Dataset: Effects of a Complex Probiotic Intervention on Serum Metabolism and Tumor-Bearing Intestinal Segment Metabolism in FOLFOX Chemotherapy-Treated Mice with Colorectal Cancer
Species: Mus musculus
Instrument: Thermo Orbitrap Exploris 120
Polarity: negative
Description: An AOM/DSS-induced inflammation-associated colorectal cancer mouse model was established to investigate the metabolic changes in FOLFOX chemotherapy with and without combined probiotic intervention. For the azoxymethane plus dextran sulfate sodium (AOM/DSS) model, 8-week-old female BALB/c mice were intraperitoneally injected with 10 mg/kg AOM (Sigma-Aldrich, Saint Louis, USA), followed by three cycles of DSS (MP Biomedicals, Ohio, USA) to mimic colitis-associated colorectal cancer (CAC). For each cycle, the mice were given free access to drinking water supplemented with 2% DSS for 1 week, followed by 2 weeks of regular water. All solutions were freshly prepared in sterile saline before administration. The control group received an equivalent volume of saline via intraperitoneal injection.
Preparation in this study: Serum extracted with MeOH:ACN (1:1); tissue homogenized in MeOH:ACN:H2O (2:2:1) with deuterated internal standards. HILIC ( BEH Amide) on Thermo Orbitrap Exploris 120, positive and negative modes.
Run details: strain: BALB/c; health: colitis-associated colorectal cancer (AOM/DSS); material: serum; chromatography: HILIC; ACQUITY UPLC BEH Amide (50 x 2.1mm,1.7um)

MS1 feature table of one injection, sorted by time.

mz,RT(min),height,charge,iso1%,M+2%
242.872,4.16,7.3e4,-,-,-
116.982,4.16,6.6e4,-,-,-
208.937,4.16,6.4e4,-,-,-
234.903,4.16,5.0e4,-,-,-
271.923,4.16,4.8e4,-,-,-
233.077,4.16,4.5e4,-,-,-
313.949,4.16,3.7e4,-,-,-
402.803,4.16,3.6e4,-,-,-
394.052,4.16,3.0e4,-,-,-
354.901,4.16,2.9e4,-,-,-
416.035,4.16,2.8e4,-,-,-
256.093,4.16,2.4e4,-,-,-
200.950,4.16,2.2e4,-,-,-
88.988,4.18,1.7e6,1,2,-
287.952,4.18,1.6e6,-,-,-
366.926,4.18,1.1e6,1,19,10
210.972,4.18,8.5e5,-,-,-
289.948,4.18,7.2e5,1,10,-
272.882,4.18,7.1e5,-,-,-
330.996,4.18,6.5e5,-,-,-
269.942,4.18,5.3e5,-,-,-
348.915,4.18,5.1e5,-,-,-
314.964,4.18,4.5e5,-,-,-
290.946,4.18,4.0e5,-,-,-
282.975,4.18,3.6e5,-,-,-
198.953,4.18,3.2e5,-,-,-
365.930,4.18,2.7e5,-,-,-
312.985,4.18,2.6e5,-,-,-
209.975,4.18,2.2e5,-,-,-
236.987,4.18,2.0e5,-,-,-
115.003,4.18,2.0e5,-,-,-
329.999,4.18,1.6e5,-,-,-
273.882,4.18,1.6e5,-,-,-
444.903,4.18,1.5e5,1,22,-
132.030,4.18,1.5e5,-,-,-
235.008,4.18,1.4e5,-,-,-
347.919,4.18,1.4e5,-,-,-
408.973,4.18,1.4e5,1,28,-
313.968,4.18,1.1e5,-,-,-
294.992,4.18,9.6e4,-,-,-
192.961,4.18,9.5e4,-,-,-
197.957,4.18,7.8e4,-,-,-
276.847,4.18,7.8e4,-,-,-
281.978,4.18,7.7e4,-,-,-
392.835,4.18,7.6e4,-,-,-
283.067,4.18,7.1e4,-,-,-
166.014,4.18,6.9e4,-,-,-
311.989,4.18,6.9e4,-,-,-
274.879,4.18,6.7e4,-,-,-
426.893,4.18,6.5e4,-,-,-
171.910,4.18,6.1e4,-,-,-
342.875,4.18,5.8e4,-,-,-
350.858,4.18,5.3e4,-,-,-
138.987,4.18,5.1e4,-,-,-
216.964,4.18,5.0e4,-,-,-
373.042,4.18,4.3e4,-,-,-
360.952,4.18,4.2e4,-,-,-
199.953,4.18,4.2e4,-,-,-
181.937,4.18,4.0e4,-,-,-
188.019,4.18,3.8e4,-,-,-
211.971,4.18,3.8e4,-,-,-
234.012,4.18,3.8e4,-,-,-
332.992,4.18,3.5e4,-,-,-
407.977,4.18,3.4e4,-,-,-
192.022,4.18,3.4e4,-,-,-
321.063,4.18,2.8e4,-,-,-
378.962,4.18,2.7e4,-,-,-
284.971,4.18,2.6e4,-,-,-
327.001,4.18,2.5e4,-,-,-
203.055,4.18,2.3e4,-,-,-
262.953,4.19,2.6e5,-,-,-
340.930,4.19,9.6e4,-,-,-
282.947,4.19,6.8e4,-,-,-
333.058,4.19,5.3e4,-,-,-
304.999,4.19,3.4e4,-,-,-
243.894,4.19,3.3e4,-,-,-
364.950,4.19,2.9e4,-,-,-
212.969,4.19,2.9e4,-,-,-
261.001,4.19,2.9e4,-,-,-
263.952,4.19,2.1e4,-,-,-
298.922,4.20,3.3e4,-,-,-
111.008,4.22,4.0e5,1,7,-
200.965,4.22,8.9e4,-,-,-
85.029,4.23,3.5e5,-,-,-
171.006,4.23,1.7e5,-,-,-
173.965,4.23,1.3e5,-,-,-
187.024,4.23,3.9e4,-,-,-
260.088,4.23,2.3e4,-,-,-
328.983,4.23,2.1e4,-,-,-
212.980,4.24,2.0e5,-,-,-
303.082,4.24,1.5e5,-,-,-
101.981,4.24,6.0e4,-,-,-
110.970,4.24,4.6e4,-,-,-
329.029,4.28,8.1e4,-,-,-
189.040,4.28,5.0e4,-,-,-
138.980,4.28,3.3e4,-,-,-
300.048,4.28,3.0e4,-,-,-
181.009,4.28,2.9e4,-,-,-
345.015,4.28,2.5e4,-,-,-
189.012,4.28,2.5e4,-,-,-
595.770,4.31,7.6e4,2,59,-
175.024,4.32,8.8e5,1,6,-
157.014,4.32,9.0e4,-,-,-
274.975,4.32,3.5e4,-,-,-
305.022,4.32,2.6e4,-,-,-
344.957,4.32,2.5e4,-,-,-
203.028,4.32,2.2e4,-,-,-
162.030,4.34,6.7e4,-,-,-
230.039,4.34,3.1e4,-,-,-
141.016,4.38,8.7e5,-,-,-
616.191,4.39,7.7e4,2,69,-
192.972,4.39,2.1e4,-,-,-
794.823,4.40,8.5e4,2,84,-
88.988,4.43,5.6e5,-,-,-
242.051,4.43,3.2e4,-,-,-
217.991,4.43,3.0e4,-,-,-
158.993,4.45,1.3e5,-,-,-
387.025,4.45,2.4e4,-,-,-
660.291,4.46,1.2e5,2,66,-
710.814,4.46,9.0e4,2,75,-
174.988,4.50,1.6e5,-,-,-
781.317,4.53,3.1e5,2,74,-
804.330,4.55,6.0e4,-,-,-
818.851,4.57,1.5e6,2,78,-
768.327,4.57,4.0e5,2,74,-
829.842,4.57,1.2e5,2,106,-
545.565,4.57,8.9e4,3,114,-
143.991,4.57,8.0e4,-,-,-
840.832,4.57,6.6e4,2,88,-
90.984,4.57,6.0e4,-,-,-
837.828,4.57,6.0e4,2,63,-
91.040,4.57,4.1e4,-,-,-
848.820,4.57,4.1e4,2,110,-
299.005,4.57,3.3e4,-,-,-
511.883,4.57,2.7e4,-,-,-
223.019,4.57,2.4e4,-,-,-
91.095,4.57,2.1e4,-,-,-
851.822,4.57,2.1e4,-,-,-
141.016,4.58,9.5e5,-,-,-
239.039,4.58,1.1e5,-,-,-
673.704,4.58,5.8e4,2,75,-
236.987,4.58,4.1e4,-,-,-
779.318,4.58,3.1e4,2,96,-
796.322,4.59,8.1e4,2,81,-
259.022,4.59,4.3e4,-,-,-
787.315,4.59,4.2e4,2,79,-
1089.277,4.59,3.2e4,-,-,-
154.975,4.59,2.5e4,-,-,-
253.019,4.59,2.2e4,-,-,-
191.055,4.59,2.1e4,-,-,-
896.901,4.60,8.3e4,2,91,-
900.379,4.60,5.1e4,-,-,-
203.103,4.60,4.0e4,-,-,-
101.024,4.62,5.4e5,-,-,-
804.320,4.62,2.9e5,2,63,-
870.618,4.62,3.7e4,-,-,-
302.146,4.62,3.3e4,-,-,-
140.011,4.62,2.1e4,-,-,-
88.988,4.63,9.5e5,-,-,-
117.019,4.63,1.3e5,-,-,-
195.050,4.63,1.1e5,-,-,-
161.009,4.63,3.8e4,-,-,-
163.024,4.63,3.6e4,-,-,-
381.008,4.63,2.8e4,-,-,-
176.043,4.63,2.4e4,-,-,-
274.989,4.63,2.2e4,-,-,-
170.990,4.63,2.1e4,-,-,-
1090.656,4.63,2.1e4,-,-,-
147.029,4.64,8.8e4,-,-,-
1088.525,4.64,6.1e4,2,83,-
242.079,4.64,4.3e4,-,-,-
1090.779,4.64,2.2e4,-,-,-
1088.651,4.66,7.2e4,-,-,-
967.799,4.66,6.3e4,-,-,-
1088.276,4.66,3.6e4,2,211,-
239.016,4.66,2.2e4,-,-,-
1088.899,4.67,6.8e4,-,-,-
274.140,4.67,5.5e4,-,-,-
870.918,4.67,3.5e4,-,-,-
102.027,4.67,2.9e4,-,-,-
203.022,4.67,2.6e4,-,-,-
967.244,4.67,2.4e4,3,268,-
205.035,4.68,5.6e4,-,-,-
967.356,4.68,4.7e4,-,-,-
283.974,4.68,3.5e4,-,-,-
870.719,4.68,3.1e4,-,-,-
1090.905,4.68,2.7e4,-,-,-
305.135,4.68,2.4e4,-,-,-
967.466,4.70,7.1e4,-,-,-
824.250,4.70,4.3e4,1,52,-
425.080,4.70,3.6e4,-,-,-
378.962,4.70,2.6e4,-,-,-
240.041,4.70,2.3e4,-,-,-
260.124,4.70,2.2e4,-,-,-
116.928,4.71,1.4e5,-,-,-
1088.402,4.71,4.8e4,1,55,-
304.999,4.72,3.4e4,-,-,-
870.818,4.72,2.7e4,-,-,-
967.689,4.73,6.8e4,-,-,-
236.064,4.73,3.1e4,-,-,-
